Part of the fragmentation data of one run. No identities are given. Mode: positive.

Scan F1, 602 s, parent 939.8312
Other peaks, 0-15%: 59.0640 867.7319. Main peaks, 15-100%: 853.7216 917.6964.

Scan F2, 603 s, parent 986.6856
Other peaks, 0-15%: 313.2735 671.5038 927.7420. Main peaks, 15-100%: 599.4995 623.4998 901.7234 944.7676 986.6975.

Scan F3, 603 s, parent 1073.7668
Other peaks, 0-15%: 599.4982 621.4840 623.5002 671.4954 927.7379 928.7388. Main peaks, 15-100%: 195.0354 901.7220 944.7629 986.6992 986.7941 1073.7694.

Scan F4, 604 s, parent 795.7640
Other peaks, 0-15%: 494.4283 551.5010 577.5180 606.5504. Main peaks, 15-100%: 495.4394 496.4433 521.4553 522.4588 523.4717 524.4747 549.4865 550.4904 552.5052 578.5212.

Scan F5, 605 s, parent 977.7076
Other peaks, 0-15%: 613.5128 637.5106. Main peaks, 15-100%: 951.7367 958.7850.

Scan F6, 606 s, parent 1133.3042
Other peaks, 0-15%: 958.7832. Main peaks, 15-100%: 951.7337 977.7517 1133.3081.

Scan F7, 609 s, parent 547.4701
Other peaks, 0-15%: 163.1152 175.1114 177.0896 191.1056 205.1198 219.1368 233.1524 263.2356 371.0542 545.7496. Main peaks, 15-100%: 165.0904 429.3708 547.4693.

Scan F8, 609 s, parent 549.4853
Other peaks, 0-15%: 239.2378 264.2691 265.2703. Main peaks, 15-100%: 429.3713 547.4690 549.4854.

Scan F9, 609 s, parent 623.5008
Other peaks, 0-15%: 264.2709 265.2720 337.2733 429.3701. Main peaks, 15-100%: 547.4710 549.4848 623.5012.

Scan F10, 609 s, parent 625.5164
Other peaks, 0-15%: 337.2728 339.2871 429.3704 547.4691 549.5404. Main peaks, 15-100%: 549.4856 623.5005 625.5161.

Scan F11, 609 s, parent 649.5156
Other peaks, 0-15%: 265.2663 269.2249 287.2342 337.2783 339.2882 429.3662 547.4713 549.5564 623.4348 631.6120. Main peaks, 15-100%: 549.4844 623.5010 625.5167 649.5164.

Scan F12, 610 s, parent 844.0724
Other peaks, 0-15%: 261.2213 509.4556 523.4716 549.4781 551.5019 575.5012 623.5024 625.5162 649.5176 782.7148 811.7191. Main peaks, 15-100%: 573.4841 782.5689 829.7203.

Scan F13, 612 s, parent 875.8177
Other peaks, 0-15%: 574.4890 579.5225 603.5237 840.7390. Main peaks, 15-100%: 575.4969 576.5036 577.5080 578.5115 599.5021 600.5045 601.5085 602.5120 855.7426 858.7510.

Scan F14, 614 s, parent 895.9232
Other peaks, 0-15%: 525.4653 543.4739 597.4880 601.5182 603.5302 863.7459. Main peaks, 15-100%: 599.5006 881.7548.

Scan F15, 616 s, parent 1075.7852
Other peaks, 0-15%: 599.4949 601.5191 891.7251 1049.6666 1049.8342 1049.8821. Main peaks, 15-100%: 195.0353 919.7109 1049.7660 1075.7828.

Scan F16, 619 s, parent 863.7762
Other peaks, 0-15%: 59.0636 395.0710 564.5015 575.4991 576.5017. Main peaks, 15-100%: 589.5164 863.7687.

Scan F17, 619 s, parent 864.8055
Other peaks, 0-15%: 395.0744 563.4897 564.4911 565.5014 566.4991 575.4937 576.5004 577.5136 588.5084 601.5215 607.5271 862.7608. Main peaks, 15-100%: 59.0638 589.5179.

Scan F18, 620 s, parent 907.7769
Other peaks, 0-15%: 287.2355 313.2522 575.5001 577.5165 603.5292 623.4944 625.5167 627.5292 651.5342 889.7842 904.8979. Main peaks, 15-100%: 891.7596 892.7415 907.7681.

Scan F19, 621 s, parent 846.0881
Other peaks, 0-15%: 813.7280. Main peaks, 15-100%: 551.5009 575.5010 831.7416.

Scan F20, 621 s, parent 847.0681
Other peaks, 0-15%: 573.4796 813.7242. Main peaks, 15-100%: 551.4991 575.4980 831.7390.

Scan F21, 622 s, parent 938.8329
Other peaks, 0-15%: 263.2370 265.2520 339.2893 599.5020 639.5302 641.5490 883.7709 921.7863. Main peaks, 15-100%: 601.5161 603.5317.

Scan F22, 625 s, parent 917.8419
Other peaks, 0-15%: 59.0633. Main peaks, 15-100%: 879.7346 895.7119 895.8069.

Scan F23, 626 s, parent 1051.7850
Main peaks, 15-100%: 195.0350 941.8254 1051.7858.

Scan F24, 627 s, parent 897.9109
Other peaks, 0-15%: 263.2362 265.2531 561.4833 587.5020 617.5474 629.5473 871.7665 888.7961. Main peaks, 15-100%: 575.4990 589.5164 591.5328 601.5170 603.5300 615.5320.

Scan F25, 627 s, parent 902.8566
Other peaks, 0-15%: 606.5508 607.5531 628.5345 629.5388 867.7678 899.9468. Main peaks, 15-100%: 599.5007 600.5028 601.5087 602.5178 603.5228 604.5334 605.5367 885.7760.

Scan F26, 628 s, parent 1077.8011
Other peaks, 0-15%: 580.5319 631.5586 926.8123 1077.7975. Main peaks, 15-100%: 195.0352 577.5165 599.5019 601.5165 603.5314 625.5154 627.5319 629.5469 653.5469 909.7849.

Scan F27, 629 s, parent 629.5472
Other peaks, 0-15%: 563.5004. Main peaks, 15-100%: 605.5452 627.5334 629.5472.

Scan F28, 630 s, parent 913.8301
Other peaks, 0-15%: 551.5013 561.5206 562.5232 591.5323 592.5359 612.5389 625.5168 627.5311 653.5499 891.7818 892.7743 909.7127. Main peaks, 15-100%: 577.5187 909.7887.

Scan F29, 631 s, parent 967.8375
Other peaks, 0-15%: 59.0640. Main peaks, 15-100%: 882.7557 931.7654 943.7701 967.8391.

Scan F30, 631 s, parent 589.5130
Other peaks, 0-15%: 161.1331 175.1478 201.0417 203.1765 215.1796 233.2241 243.2112 257.2211 273.2569 287.2694 395.0823. Main peaks, 15-100%: 369.3518 561.5244 589.5157.

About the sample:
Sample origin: Rattus norvegicus
Preparation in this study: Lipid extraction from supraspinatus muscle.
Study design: Rats received bilateral rotator cuff tears of the supraspinatus muscle. Muscle lipidomes were profiled at 0, 10, 30 and 60 days after surgery to follow changes over time.
Time: 10 days after surgery
Setting: left shoulder
Material: supraspinatus muscle
Health: rotator cuff tear
Title: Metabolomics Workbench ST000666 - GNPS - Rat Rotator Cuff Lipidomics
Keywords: Metabolomics Workbench, ST000666, MS analysis
